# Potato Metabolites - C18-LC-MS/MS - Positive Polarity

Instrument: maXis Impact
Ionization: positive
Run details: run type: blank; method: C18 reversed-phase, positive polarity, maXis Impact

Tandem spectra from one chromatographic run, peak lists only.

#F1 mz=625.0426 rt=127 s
| m/z | rel. int. |
|---|---|
| 393.9693 | 4 |
| 413.9747 | 3 |
| 415.9709 | 4 |
| 455.9872 | 4 |
| 475.9922 | 4 |
| 477.9895 | 7 |
| 540.0067 | 16 |
| 541.0081 | 4 |
| 558.0143 | 6 |
| 622.0283 | 100 |
| 623.0308 | 35 |

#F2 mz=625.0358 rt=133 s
| m/z | rel. int. |
|---|---|
| 331.9529 | 3 |
| 393.9692 | 4 |
| 415.9716 | 3 |
| 455.9893 | 4 |
| 475.9917 | 4 |
| 477.9870 | 8 |
| 540.0062 | 15 |
| 541.0073 | 4 |
| 558.0139 | 5 |
| 622.0286 | 100 |
| 623.0311 | 41 |

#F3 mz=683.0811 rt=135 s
| m/z | rel. int. |
|---|---|
| 174.0732 | 4 |
| 178.0703 | 5 |
| 186.9670 | 3 |
| 291.9462 | 5 |
| 351.9623 | 5 |
| 366.9329 | 4 |
| 475.9831 | 4 |
| 540.0056 | 10 |
| 557.9990 | 5 |
| 617.7540 | 4 |
| 622.0264 | 100 |
| 623.0288 | 22 |
| 624.0309 | 4 |
| 649.8785 | 3 |

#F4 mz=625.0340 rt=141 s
| m/z | rel. int. |
|---|---|
| 393.9687 | 4 |
| 475.9923 | 3 |
| 477.9864 | 7 |
| 540.0056 | 16 |
| 541.0065 | 3 |
| 558.0145 | 4 |
| 622.0281 | 100 |
| 623.0312 | 34 |

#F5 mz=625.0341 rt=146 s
| m/z | rel. int. |
|---|---|
| 331.9543 | 3 |
| 393.9693 | 5 |
| 455.9868 | 4 |
| 475.9919 | 4 |
| 477.9864 | 6 |
| 540.0036 | 15 |
| 541.0067 | 3 |
| 558.0143 | 5 |
| 622.0285 | 100 |
| 623.0312 | 35 |

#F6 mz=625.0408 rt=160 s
| m/z | rel. int. |
|---|---|
| 393.9706 | 5 |
| 415.9706 | 3 |
| 455.9871 | 4 |
| 475.9921 | 3 |
| 477.9905 | 7 |
| 540.0050 | 17 |
| 541.0097 | 5 |
| 558.0140 | 7 |
| 622.0281 | 100 |
| 623.0305 | 34 |

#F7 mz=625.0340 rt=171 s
| m/z | rel. int. |
|---|---|
| 331.9538 | 3 |
| 393.9694 | 4 |
| 413.9753 | 4 |
| 455.9856 | 4 |
| 475.9937 | 6 |
| 477.9874 | 7 |
| 540.0048 | 18 |
| 541.0092 | 4 |
| 558.0151 | 8 |
| 622.0287 | 100 |
| 623.0317 | 38 |

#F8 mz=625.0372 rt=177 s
| m/z | rel. int. |
|---|---|
| 331.9510 | 4 |
| 393.9687 | 5 |
| 455.9843 | 4 |
| 475.9909 | 4 |
| 477.9864 | 8 |
| 540.0046 | 18 |
| 541.0081 | 5 |
| 558.0161 | 5 |
| 622.0288 | 100 |
| 623.0312 | 36 |

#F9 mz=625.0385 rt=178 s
| m/z | rel. int. |
|---|---|
| 393.9701 | 5 |
| 413.9745 | 4 |
| 455.9884 | 5 |
| 475.9926 | 4 |
| 477.9895 | 8 |
| 540.0051 | 15 |
| 541.0090 | 3 |
| 558.0167 | 5 |
| 622.0283 | 100 |
| 623.0309 | 43 |

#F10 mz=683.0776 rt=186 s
| m/z | rel. int. |
|---|---|
| 125.9971 | 5 |
| 293.9236 | 5 |
| 329.9748 | 5 |
| 367.8592 | 4 |
| 393.9888 | 6 |
| 477.9817 | 9 |
| 493.9997 | 7 |
| 535.7275 | 6 |
| 540.0077 | 18 |
| 558.0042 | 6 |
| 587.8461 | 5 |
| 622.0280 | 100 |
| 623.0300 | 27 |
| 624.0358 | 9 |

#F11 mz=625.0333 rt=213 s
| m/z | rel. int. |
|---|---|
| 393.9695 | 5 |
| 415.9730 | 3 |
| 455.9861 | 5 |
| 475.9933 | 5 |
| 477.9882 | 8 |
| 540.0049 | 17 |
| 541.0040 | 5 |
| 558.0131 | 6 |
| 622.0292 | 100 |
| 623.0318 | 41 |

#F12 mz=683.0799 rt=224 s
| m/z | rel. int. |
|---|---|
| 115.0593 | 5 |
| 426.9620 | 4 |
| 475.9854 | 4 |
| 477.9875 | 4 |
| 478.0264 | 5 |
| 479.1573 | 4 |
| 534.8307 | 4 |
| 540.0031 | 13 |
| 622.0270 | 100 |
| 622.2303 | 5 |
| 623.0348 | 13 |
| 624.0966 | 4 |
| 635.7239 | 4 |
| 639.7308 | 4 |

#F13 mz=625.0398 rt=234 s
| m/z | rel. int. |
|---|---|
| 393.9703 | 5 |
| 415.9713 | 3 |
| 455.9862 | 4 |
| 475.9922 | 4 |
| 477.9882 | 6 |
| 540.0059 | 15 |
| 541.0052 | 4 |
| 558.0150 | 3 |
| 622.0280 | 100 |
| 623.0316 | 38 |

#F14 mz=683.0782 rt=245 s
| m/z | rel. int. |
|---|---|
| 232.0900 | 6 |
| 326.7427 | 7 |
| 331.9476 | 8 |
| 393.9679 | 5 |
| 416.0095 | 6 |
| 464.9186 | 5 |
| 477.9849 | 5 |
| 485.0943 | 5 |
| 515.7006 | 5 |
| 540.0079 | 14 |
| 558.0156 | 6 |
| 622.0269 | 100 |
| 623.0346 | 17 |
| 624.0283 | 9 |

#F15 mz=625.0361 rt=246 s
| m/z | rel. int. |
|---|---|
| 331.9514 | 3 |
| 393.9698 | 5 |
| 455.9865 | 3 |
| 475.9931 | 5 |
| 477.9868 | 6 |
| 540.0038 | 15 |
| 541.0041 | 7 |
| 558.0151 | 7 |
| 622.0270 | 100 |
| 623.0316 | 35 |

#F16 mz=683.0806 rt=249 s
| m/z | rel. int. |
|---|---|
| 241.9464 | 4 |
| 258.8748 | 4 |
| 372.9487 | 4 |
| 387.8590 | 4 |
| 415.9762 | 4 |
| 511.1460 | 4 |
| 540.0036 | 15 |
| 541.0215 | 5 |
| 543.4360 | 4 |
| 621.7439 | 4 |
| 622.0287 | 100 |
| 623.0341 | 33 |
| 623.8429 | 4 |
| 624.0287 | 5 |

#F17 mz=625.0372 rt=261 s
| m/z | rel. int. |
|---|---|
| 331.9543 | 4 |
| 393.9687 | 5 |
| 413.9752 | 3 |
| 415.9716 | 4 |
| 455.9835 | 4 |
| 475.9945 | 5 |
| 477.9875 | 6 |
| 540.0049 | 18 |
| 541.0080 | 4 |
| 558.0148 | 5 |
| 622.0285 | 100 |
| 623.0320 | 39 |

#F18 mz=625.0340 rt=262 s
| m/z | rel. int. |
|---|---|
| 331.9547 | 3 |
| 351.9600 | 3 |
| 393.9688 | 4 |
| 475.9911 | 5 |
| 477.9893 | 7 |
| 540.0059 | 21 |
| 541.0067 | 5 |
| 558.0150 | 7 |
| 622.0283 | 100 |
| 623.0308 | 37 |

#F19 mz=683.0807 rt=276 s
| m/z | rel. int. |
|---|---|
| 164.9411 | 4 |
| 186.9120 | 4 |
| 233.1363 | 4 |
| 244.9245 | 4 |
| 327.7535 | 4 |
| 392.8874 | 4 |
| 470.9101 | 5 |
| 540.0061 | 5 |
| 558.0096 | 5 |
| 579.0616 | 4 |
| 622.0273 | 100 |
| 623.0350 | 19 |
| 624.0281 | 11 |
| 626.2238 | 5 |

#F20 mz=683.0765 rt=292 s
| m/z | rel. int. |
|---|---|
| 102.0611 | 6 |
| 129.1026 | 7 |
| 152.1381 | 6 |
| 338.9014 | 5 |
| 390.3928 | 5 |
| 406.9310 | 7 |
| 438.7096 | 5 |
| 457.9910 | 5 |
| 477.9789 | 11 |
| 540.0047 | 6 |
| 622.0294 | 100 |
| 622.1852 | 5 |
| 623.0319 | 15 |
| 624.0388 | 7 |

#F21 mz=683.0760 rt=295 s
| m/z | rel. int. |
|---|---|
| 166.0873 | 5 |
| 237.1337 | 5 |
| 292.8986 | 5 |
| 382.9255 | 5 |
| 394.0197 | 5 |
| 475.9877 | 5 |
| 512.9056 | 5 |
| 515.9904 | 6 |
| 518.9122 | 6 |
| 540.0271 | 12 |
| 541.0070 | 6 |
| 622.0287 | 100 |
| 622.3296 | 5 |
| 623.0416 | 18 |

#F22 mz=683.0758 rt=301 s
| m/z | rel. int. |
|---|---|
| 84.0452 | 5 |
| 125.9903 | 5 |
| 167.0340 | 6 |
| 253.1357 | 5 |
| 332.9720 | 5 |
| 477.9887 | 8 |
| 540.0058 | 14 |
| 572.0732 | 5 |
| 622.0278 | 100 |
| 622.1404 | 5 |
| 623.0303 | 26 |
| 624.0226 | 7 |
| 644.0063 | 8 |
| 654.3163 | 5 |

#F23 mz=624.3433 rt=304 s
| m/z | rel. int. |
|---|---|
| 393.9697 | 4 |
| 415.9725 | 3 |
| 455.9859 | 5 |
| 475.9893 | 4 |
| 477.9889 | 7 |
| 540.0062 | 17 |
| 558.0156 | 7 |
| 622.0284 | 100 |

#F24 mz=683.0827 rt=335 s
| m/z | rel. int. |
|---|---|
| 131.0073 | 4 |
| 219.0917 | 5 |
| 224.9995 | 4 |
| 271.8295 | 5 |
| 403.9643 | 5 |
| 410.8591 | 4 |
| 438.4140 | 4 |
| 456.0060 | 5 |
| 477.9814 | 8 |
| 502.5603 | 4 |
| 540.0101 | 12 |
| 622.0294 | 100 |
| 623.0275 | 18 |
| 624.0520 | 5 |

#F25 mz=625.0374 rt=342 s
| m/z | rel. int. |
|---|---|
| 393.9686 | 4 |
| 413.9751 | 4 |
| 475.9941 | 4 |
| 477.9861 | 6 |
| 540.0050 | 15 |
| 541.0066 | 5 |
| 558.0159 | 4 |
| 622.0280 | 100 |
| 623.0329 | 32 |

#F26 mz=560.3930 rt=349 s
| m/z | rel. int. |
|---|---|
| 110.0736 | 11 |
| 136.0527 | 11 |
| 154.1633 | 10 |
| 183.1608 | 10 |
| 202.0943 | 11 |
| 203.8506 | 10 |
| 225.1596 | 10 |
| 280.9162 | 10 |
| 313.2141 | 14 |
| 409.2206 | 10 |
| 442.8509 | 14 |
| 554.9782 | 10 |
| 558.3868 | 10 |
| 560.3935 | 100 |

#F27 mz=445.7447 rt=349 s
| m/z | rel. int. |
|---|---|
| 98.0960 | 10 |
| 129.0544 | 7 |
| 147.0580 | 11 |
| 167.0521 | 9 |
| 235.9440 | 8 |
| 245.1986 | 9 |
| 293.9476 | 7 |
| 313.0065 | 11 |
| 327.8006 | 7 |
| 392.9862 | 7 |
| 398.3407 | 100 |
| 399.3428 | 15 |
| 400.3490 | 12 |
| 401.9967 | 7 |

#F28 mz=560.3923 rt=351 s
| m/z | rel. int. |
|---|---|
| 157.9736 | 6 |
| 159.0200 | 6 |
| 227.0562 | 6 |
| 283.1401 | 8 |
| 296.9723 | 7 |
| 304.9019 | 6 |
| 312.9608 | 7 |
| 346.9615 | 7 |
| 349.1873 | 6 |
| 352.1399 | 6 |
| 429.2947 | 7 |
| 472.2404 | 6 |
| 550.2294 | 7 |
| 560.3938 | 100 |

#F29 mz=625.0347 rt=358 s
| m/z | rel. int. |
|---|---|
| 393.9680 | 4 |
| 415.9747 | 3 |
| 455.9881 | 3 |
| 475.9939 | 5 |
| 477.9873 | 5 |
| 540.0050 | 15 |
| 541.0050 | 4 |
| 558.0164 | 5 |
| 622.0285 | 100 |
| 623.0311 | 35 |

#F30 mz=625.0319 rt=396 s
| m/z | rel. int. |
|---|---|
| 331.9534 | 4 |
| 393.9714 | 5 |
| 413.9759 | 4 |
| 475.9929 | 5 |
| 477.9903 | 9 |
| 540.0048 | 13 |
| 541.0069 | 5 |
| 558.0162 | 6 |
| 622.0284 | 100 |
| 623.0321 | 41 |

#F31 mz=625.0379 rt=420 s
| m/z | rel. int. |
|---|---|
| 289.9432 | 5 |
| 331.9523 | 3 |
| 393.9698 | 5 |
| 413.9760 | 4 |
| 415.9732 | 4 |
| 455.9894 | 4 |
| 475.9931 | 6 |
| 477.9881 | 9 |
| 540.0035 | 15 |
| 541.0067 | 8 |
| 558.0156 | 5 |
| 622.0281 | 100 |
| 623.0327 | 32 |

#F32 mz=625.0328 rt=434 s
| m/z | rel. int. |
|---|---|
| 289.9438 | 3 |
| 331.9523 | 4 |
| 351.9591 | 3 |
| 393.9687 | 5 |
| 413.9765 | 3 |
| 415.9689 | 4 |
| 455.9877 | 3 |
| 475.9916 | 4 |
| 477.9877 | 8 |
| 540.0046 | 17 |
| 541.0056 | 4 |
| 558.0189 | 6 |
| 622.0283 | 100 |
| 623.0322 | 41 |

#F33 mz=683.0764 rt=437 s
| m/z | rel. int. |
|---|---|
| 124.0764 | 8 |
| 134.0977 | 8 |
| 142.0855 | 7 |
| 164.9758 | 8 |
| 175.9884 | 6 |
| 289.9319 | 7 |
| 322.2301 | 7 |
| 369.4359 | 8 |
| 425.2141 | 7 |
| 477.9921 | 12 |
| 622.0261 | 100 |
| 623.0342 | 30 |
| 624.0217 | 7 |
| 681.1769 | 6 |

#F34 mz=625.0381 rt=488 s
| m/z | rel. int. |
|---|---|
| 393.9713 | 4 |
| 415.9729 | 4 |
| 455.9831 | 3 |
| 475.9948 | 5 |
| 477.9872 | 6 |
| 540.0035 | 13 |
| 541.0072 | 6 |
| 558.0154 | 7 |
| 622.0294 | 100 |
| 623.0311 | 38 |

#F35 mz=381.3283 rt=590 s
| m/z | rel. int. |
|---|---|
| 111.0359 | 34 |
| 112.0401 | 27 |
| 127.0333 | 30 |
| 129.0451 | 42 |
| 145.0412 | 16 |
| 175.1058 | 12 |
| 175.8723 | 13 |
| 203.0533 | 22 |
| 343.2492 | 12 |
| 345.2635 | 17 |
| 347.2857 | 24 |
| 363.3114 | 17 |
| 365.2991 | 25 |
| 381.3291 | 100 |

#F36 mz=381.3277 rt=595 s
| m/z | rel. int. |
|---|---|
| 111.0391 | 26 |
| 112.0380 | 13 |
| 120.0910 | 14 |
| 127.0330 | 24 |
| 129.0473 | 28 |
| 130.0464 | 15 |
| 131.0483 | 11 |
| 145.0452 | 15 |
| 221.9143 | 13 |
| 325.1706 | 11 |
| 347.2870 | 22 |
| 348.2823 | 11 |
| 363.3169 | 15 |
| 381.3306 | 100 |

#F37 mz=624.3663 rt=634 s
| m/z | rel. int. |
|---|---|
| 393.9671 | 5 |
| 475.9944 | 3 |
| 477.9871 | 7 |
| 540.0048 | 17 |
| 541.0037 | 4 |
| 558.0144 | 6 |
| 622.0281 | 100 |

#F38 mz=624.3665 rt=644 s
| m/z | rel. int. |
|---|---|
| 331.9517 | 3 |
| 393.9692 | 6 |
| 475.9927 | 4 |
| 477.9870 | 6 |
| 540.0054 | 18 |
| 541.0067 | 3 |
| 558.0175 | 6 |
| 622.0281 | 100 |

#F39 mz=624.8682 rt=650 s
| m/z | rel. int. |
|---|---|
| 393.9701 | 3 |
| 455.9841 | 3 |
| 475.9928 | 4 |
| 477.9877 | 4 |
| 540.0065 | 13 |
| 541.0090 | 3 |
| 558.0185 | 5 |
| 622.0290 | 100 |
| 623.0307 | 24 |

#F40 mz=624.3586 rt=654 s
| m/z | rel. int. |
|---|---|
| 331.9525 | 3 |
| 393.9686 | 5 |
| 413.9729 | 3 |
| 415.9685 | 4 |
| 455.9851 | 5 |
| 475.9904 | 4 |
| 477.9863 | 8 |
| 540.0055 | 15 |
| 558.0179 | 7 |
| 622.0276 | 100 |

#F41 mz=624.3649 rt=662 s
| m/z | rel. int. |
|---|---|
| 393.9711 | 4 |
| 455.9883 | 3 |
| 475.9923 | 5 |
| 477.9881 | 8 |
| 540.0049 | 19 |
| 541.0092 | 4 |
| 558.0169 | 5 |
| 622.0291 | 100 |

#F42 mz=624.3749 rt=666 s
| m/z | rel. int. |
|---|---|
| 393.9698 | 5 |
| 413.9770 | 4 |
| 455.9853 | 4 |
| 475.9895 | 3 |
| 477.9865 | 6 |
| 540.0060 | 14 |
| 541.0074 | 3 |
| 558.0159 | 6 |
| 622.0286 | 100 |

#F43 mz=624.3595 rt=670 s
| m/z | rel. int. |
|---|---|
| 393.9713 | 4 |
| 413.9722 | 3 |
| 415.9709 | 3 |
| 455.9889 | 3 |
| 477.9896 | 5 |
| 540.0052 | 17 |
| 558.0151 | 5 |
| 622.0284 | 100 |

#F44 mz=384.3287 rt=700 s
| m/z | rel. int. |
|---|---|
| 117.0771 | 9 |
| 121.1195 | 11 |
| 127.0374 | 9 |
| 129.0453 | 10 |
| 132.0563 | 9 |
| 157.0926 | 12 |
| 162.9097 | 8 |
| 184.8843 | 10 |
| 210.9950 | 11 |
| 257.1693 | 9 |
| 273.9745 | 12 |
| 382.3069 | 9 |
| 382.3387 | 22 |
| 384.3295 | 100 |

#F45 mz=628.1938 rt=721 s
| m/z | rel. int. |
|---|---|
| 223.0621 | 61 |
| 225.0425 | 29 |
| 266.9983 | 31 |
| 281.0522 | 24 |
| 285.0096 | 38 |
| 297.0855 | 18 |
| 299.0600 | 30 |
| 300.0615 | 15 |
| 355.0699 | 100 |
| 356.0675 | 52 |
| 357.0669 | 26 |
| 359.0296 | 36 |
| 371.0980 | 21 |
| 429.0905 | 11 |

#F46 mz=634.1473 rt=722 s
| m/z | rel. int. |
|---|---|
| 149.0441 | 17 |
| 223.0650 | 28 |
| 224.0620 | 19 |
| 225.0633 | 18 |
| 267.9943 | 19 |
| 285.0097 | 16 |
| 299.0657 | 18 |
| 301.0626 | 21 |
| 356.0702 | 19 |
| 357.0643 | 40 |
| 358.0669 | 21 |
| 359.0688 | 17 |
| 619.3115 | 21 |
| 634.1490 | 100 |

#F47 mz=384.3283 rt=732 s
| m/z | rel. int. |
|---|---|
| 107.0870 | 9 |
| 116.0702 | 12 |
| 124.0915 | 10 |
| 132.0446 | 7 |
| 133.0589 | 8 |
| 158.9847 | 10 |
| 184.8950 | 7 |
| 191.1409 | 6 |
| 200.8523 | 7 |
| 212.9605 | 7 |
| 218.8797 | 7 |
| 241.0965 | 8 |
| 322.8655 | 6 |
| 384.3293 | 100 |

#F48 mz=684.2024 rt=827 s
| m/z | rel. int. |
|---|---|
| 147.0645 | 27 |
| 149.0439 | 52 |
| 207.0356 | 25 |
| 221.0824 | 40 |
| 225.0400 | 44 |
| 227.0250 | 31 |
| 239.0920 | 71 |
| 281.0539 | 31 |
| 341.0158 | 76 |
| 342.0119 | 28 |
| 355.0674 | 47 |
| 359.0273 | 100 |
| 429.0854 | 41 |
| 431.0795 | 27 |

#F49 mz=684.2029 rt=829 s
| m/z | rel. int. |
|---|---|
| 147.0659 | 41 |
| 149.0439 | 42 |
| 167.0558 | 37 |
| 207.0289 | 42 |
| 221.0831 | 38 |
| 266.9980 | 29 |
| 341.0170 | 75 |
| 355.0681 | 93 |
| 356.0735 | 38 |
| 359.0276 | 100 |
| 360.0234 | 60 |
| 361.0268 | 32 |
| 429.0867 | 69 |
| 431.0973 | 29 |

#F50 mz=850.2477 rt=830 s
| m/z | rel. int. |
|---|---|
| 223.0664 | 29 |
| 281.0514 | 28 |
| 285.0095 | 20 |
| 286.0139 | 21 |
| 299.0581 | 19 |
| 342.0108 | 27 |
| 355.0693 | 100 |
| 356.0688 | 39 |
| 357.0668 | 20 |
| 359.0285 | 29 |
| 371.1013 | 57 |
| 372.1039 | 21 |
| 373.1003 | 19 |
| 429.0885 | 27 |

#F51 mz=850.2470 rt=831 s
| m/z | rel. int. |
|---|---|
| 223.0635 | 24 |
| 281.0500 | 21 |
| 282.0529 | 18 |
| 283.0678 | 18 |
| 285.0067 | 21 |
| 299.0635 | 24 |
| 341.0163 | 18 |
| 355.0685 | 100 |
| 356.0698 | 38 |
| 357.0616 | 22 |
| 359.0280 | 34 |
| 371.0986 | 38 |
| 429.0893 | 24 |
| 445.1145 | 17 |
